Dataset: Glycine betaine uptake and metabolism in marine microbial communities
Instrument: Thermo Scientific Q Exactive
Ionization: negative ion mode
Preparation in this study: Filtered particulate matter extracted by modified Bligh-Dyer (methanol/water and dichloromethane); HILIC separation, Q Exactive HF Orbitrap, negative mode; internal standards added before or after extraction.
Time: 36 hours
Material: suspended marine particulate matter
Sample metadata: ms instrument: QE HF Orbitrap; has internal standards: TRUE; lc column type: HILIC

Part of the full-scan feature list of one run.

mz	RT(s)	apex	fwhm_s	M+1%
148.051	135	5.8e5	7	-
134.035	135	5.7e5	4	-
123.055	135	5.2e5	5	-
122.035	135	4.2e5	10	-
144.056	135	4.1e5	9	-
124.051	135	4.0e5	8	-
146.072	135	3.9e5	8	-
99.019	135	3.9e5	8	-
198.078	135	3.8e5	15	-
213.088	135	3.8e5	3	-
189.078	135	3.7e5	8	-
138.066	135	3.4e5	6	-
173.083	135	3.0e5	7	-
215.165	135	2.9e5	9	-
162.078	135	2.9e5	10	-
202.073	135	2.8e5	8	-
149.046	135	2.7e5	7	-
200.094	135	2.4e5	5	-
119.060	135	2.3e5	4	-
225.089	135	2.2e5	8	-
134.072	135	2.1e5	12	-
185.082	135	2.0e5	11	-
133.040	135	1.9e5	18	-
89.013	135	1.9e5	8	-
216.089	135	1.9e5	14	-
125.035	135	1.6e5	12	-
96.008	135	1.5e5	8	-
72.992	135	1.2e5	13	-
185.118	137	3.2e5	11	-
61.009	137	1.8e5	12	-
199.007	138	3.3e5	7	-
60.979	138	2.2e5	12	-
168.102	138	1.8e5	5	-
123.067	138	1.4e5	15	-
281.249	138	1.3e5	12	-
145.086	139	4.2e5	7	-
137.023	139	1.5e5	7	-
61.027	139	3.1e5	21	-
243.171	139	1.4e5	4	-
87.008	139	1.2e5	17	-
114.019	141	2.9e5	5	-
179.034	141	2.0e5	6	-
375.182	141	1.8e5	6	-
228.050	142	2.0e5	31	-
129.055	142	1.8e5	15	-
171.011	142	1.5e5	7	-
163.076	142	1.2e5	8	-
201.149	143	5.1e5	7	-
93.033	143	4.8e5	73	-
90.970	143	8.2e4	6	-
138.019	145	2.6e5	13	-
242.176	146	3.3e5	7	-
193.050	147	2.7e5	28	-
148.070	147	2.1e5	10	-
149.076	147	1.8e5	6	-
137.940	147	1.5e5	70	-
383.096	147	1.5e5	6	-
96.959	147	1.4e5	13	-
323.187	147	1.2e5	8	-
149.060	148	3.7e5	7	-
154.087	148	2.9e5	7	-
61.004	148	2.6e5	23	-
325.186	148	2.2e5	10	-
169.066	148	2.2e5	6	-
60.980	148	2.1e5	11	-
141.001	148	1.1e5	6	-
60.870	149	7.6e5	26	-
100.003	149	9.9e4	9	-
125.076	149	9.0e4	5	-
61.998	150	2.0e5	12	-
111.019	151	1.9e5	19	-
281.161	151	1.8e5	6	-
199.097	151	1.8e5	6	-
229.156	151	1.8e5	8	-
170.082	151	1.4e5	5	-
117.018	151	1.0e5	9	-
60.967	152	5.8e5	9	-
97.040	152	2.4e5	9	-
336.328	152	1.6e5	6	-
60.978	152	2.1e5	28	-
187.133	153	4.9e5	7	-
183.102	153	4.0e5	7	-
90.009	153	2.4e5	12	-
102.055	153	1.5e5	13	-
169.008	154	2.8e5	7	-
171.067	155	8.0e5	6	-
147.067	155	7.9e5	5	-
163.062	155	7.9e5	6	-
136.051	155	7.9e5	4	-
134.035	155	7.8e5	7	-
131.035	155	7.6e5	6	-
186.078	155	6.9e5	5	-
148.051	155	6.7e5	8	-
150.066	155	6.6e5	6	-
123.055	155	6.5e5	9	-
159.067	155	6.1e5	11	-
118.040	155	6.0e5	6	-
157.051	155	5.9e5	6	-
110.035	155	5.7e5	5	-
81.045	155	5.3e5	15	-
